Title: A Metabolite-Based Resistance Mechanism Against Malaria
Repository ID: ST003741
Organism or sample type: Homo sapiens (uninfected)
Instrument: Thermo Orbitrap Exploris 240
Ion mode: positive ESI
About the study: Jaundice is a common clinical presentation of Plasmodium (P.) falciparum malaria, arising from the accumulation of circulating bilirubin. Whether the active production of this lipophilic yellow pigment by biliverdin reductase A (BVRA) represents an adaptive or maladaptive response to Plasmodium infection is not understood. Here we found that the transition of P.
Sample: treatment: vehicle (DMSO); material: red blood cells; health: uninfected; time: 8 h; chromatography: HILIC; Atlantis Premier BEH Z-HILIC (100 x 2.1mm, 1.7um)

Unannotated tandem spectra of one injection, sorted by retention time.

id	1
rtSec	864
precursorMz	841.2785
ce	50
# m/z|Intensität
568.9987|1000
828.7941|841

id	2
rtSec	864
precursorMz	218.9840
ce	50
# m/z|Intensität
50.6705|845
52.8374|856
71.1668|946
77.6734|855
188.0363|1000

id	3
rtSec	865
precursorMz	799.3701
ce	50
# m/z|Intensität
491.1863|1000

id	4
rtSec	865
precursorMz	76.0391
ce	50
# m/z|Intensität
69.2261|500
76.0392|1000

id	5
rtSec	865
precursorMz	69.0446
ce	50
# m/z|Intensität
67.0112|125
69.0446|1000

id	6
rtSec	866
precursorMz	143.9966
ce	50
# m/z|Intensität
72.0810|1000
98.0602|668
108.8677|491

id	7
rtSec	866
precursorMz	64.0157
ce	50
# m/z|Intensität
43.8179|835
47.6476|900
55.9333|1000

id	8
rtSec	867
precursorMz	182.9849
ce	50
# m/z|Intensität
44.2425|753
64.7973|733
69.8269|979
70.3142|1000
76.8199|907
90.1234|738
100.2769|894
108.6661|772

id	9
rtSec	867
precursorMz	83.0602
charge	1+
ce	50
# m/z|Intensität
42.0338|1000
83.0602|269

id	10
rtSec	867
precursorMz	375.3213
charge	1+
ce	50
# m/z|Intensität
54.7553|1000
56.3342|977
68.2900|855
80.8828|991
94.6022|905
188.4836|925
259.6068|861

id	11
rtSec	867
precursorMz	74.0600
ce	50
# m/z|Intensität
46.0651|1000
74.0599|82

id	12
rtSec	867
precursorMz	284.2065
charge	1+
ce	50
# m/z|Intensität
94.7103|946
183.9798|1000
228.4194|805

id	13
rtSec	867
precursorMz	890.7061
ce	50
# m/z|Intensität
425.5321|854
428.5422|777
452.2613|818
452.4983|713
469.7386|871
488.3011|784
537.8316|781
556.6801|809
566.9006|872
593.6091|790
595.5344|947
602.6292|747
641.6360|765
677.7853|905
710.0050|833
729.0078|778
730.7739|916
825.3171|1000
829.1182|916
843.1382|909
849.0439|979

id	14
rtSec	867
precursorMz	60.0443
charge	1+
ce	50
# m/z|Intensität
42.0338|18
43.0178|367
60.0444|1000

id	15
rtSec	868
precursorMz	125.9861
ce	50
# m/z|Intensität
84.9600|571
96.8856|357
108.0448|1000

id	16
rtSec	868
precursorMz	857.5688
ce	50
# m/z|Intensität
479.3948|952
844.4331|1000

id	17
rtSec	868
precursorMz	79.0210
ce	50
# m/z|Intensität
63.9976|216
79.0212|1000

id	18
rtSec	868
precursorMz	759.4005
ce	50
# m/z|Intensität
84.0809|455
86.0966|322
92.9454|251
110.0715|1000
120.0814|357
418.2195|298

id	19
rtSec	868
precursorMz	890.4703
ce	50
# m/z|Intensität
436.0349|975
460.1962|1000

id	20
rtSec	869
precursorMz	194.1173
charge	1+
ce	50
# m/z|Intensität
58.0650|326
107.0493|280
135.0440|1000
194.1180|727

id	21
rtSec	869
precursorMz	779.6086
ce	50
# m/z|Intensität
469.4485|1000

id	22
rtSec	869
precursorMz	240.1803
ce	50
# m/z|Intensität
55.7527|895
63.3536|821
73.2464|1000
124.8249|945
135.4516|805
193.8015|935

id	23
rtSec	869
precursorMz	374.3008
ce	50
# m/z|Intensität
71.7016|715
72.2304|615
92.8071|708
94.7191|667
96.9087|601
120.6213|739
139.9421|683
228.4289|1000
246.3916|660

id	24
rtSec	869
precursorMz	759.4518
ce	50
# m/z|Intensität
84.0806|636
86.0965|537
110.0712|1000
129.1026|489
707.7990|442

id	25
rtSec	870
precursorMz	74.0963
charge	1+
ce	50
# m/z|Intensität
46.0651|102
74.0964|1000

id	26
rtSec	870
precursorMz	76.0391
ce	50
# m/z|Intensität
41.8932|468
73.1408|388
76.0394|1000

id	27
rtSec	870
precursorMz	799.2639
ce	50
# m/z|Intensität
411.1234|908
412.2761|1000
427.0603|960
443.6339|857
465.9695|886
492.9978|786
493.5305|834
513.9411|892
515.3164|940
566.2917|860
615.8257|905
660.6240|978
709.2458|815
726.2176|898
784.9896|973

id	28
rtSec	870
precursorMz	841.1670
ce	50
# m/z|Intensität
626.3250|1000

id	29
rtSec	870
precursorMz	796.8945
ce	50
# m/z|Intensität
487.4039|944
789.4642|1000

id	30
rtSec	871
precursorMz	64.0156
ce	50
# m/z|Intensität
41.3049|793
47.7509|1000

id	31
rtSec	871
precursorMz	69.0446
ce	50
# m/z|Intensität
57.3979|112
69.0448|1000

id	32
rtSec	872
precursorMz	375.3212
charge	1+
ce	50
# m/z|Intensität
59.0686|987
262.3961|1000
306.0998|938
344.4495|953

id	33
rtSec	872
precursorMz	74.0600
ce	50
# m/z|Intensität
46.0651|1000
74.0604|77

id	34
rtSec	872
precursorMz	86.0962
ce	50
# m/z|Intensität
44.6472|296
86.0965|1000

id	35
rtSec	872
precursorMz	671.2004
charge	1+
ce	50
# m/z|Intensität
117.1702|841
117.6403|938
177.0336|1000
204.5854|806
221.5932|858
464.7620|892
518.3857|836

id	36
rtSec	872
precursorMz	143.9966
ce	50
# m/z|Intensität
43.3587|309
48.0825|299
57.5220|353
58.1516|290
61.6127|287
61.6295|331
72.0808|1000
85.7289|325
89.8454|360

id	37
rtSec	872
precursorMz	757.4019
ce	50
# m/z|Intensität
83.9516|692
86.0964|672
110.0715|1000
198.1923|660
220.1840|668
446.4716|749

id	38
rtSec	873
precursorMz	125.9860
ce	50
# m/z|Intensität
73.8967|330
84.9595|740
108.0446|1000

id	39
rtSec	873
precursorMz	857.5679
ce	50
# m/z|Intensität
418.5226|821
422.4747|770
433.9394|803
442.2777|744
444.7310|671
464.7947|688
478.5516|780
495.2354|710
527.5013|880
528.2406|834
529.0338|727
629.0115|805
646.5033|991
672.8488|742
695.4630|757
818.7404|1000

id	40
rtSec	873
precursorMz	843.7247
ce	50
# m/z|Intensität
110.0712|1000
120.0810|325
129.1023|304
213.8564|123
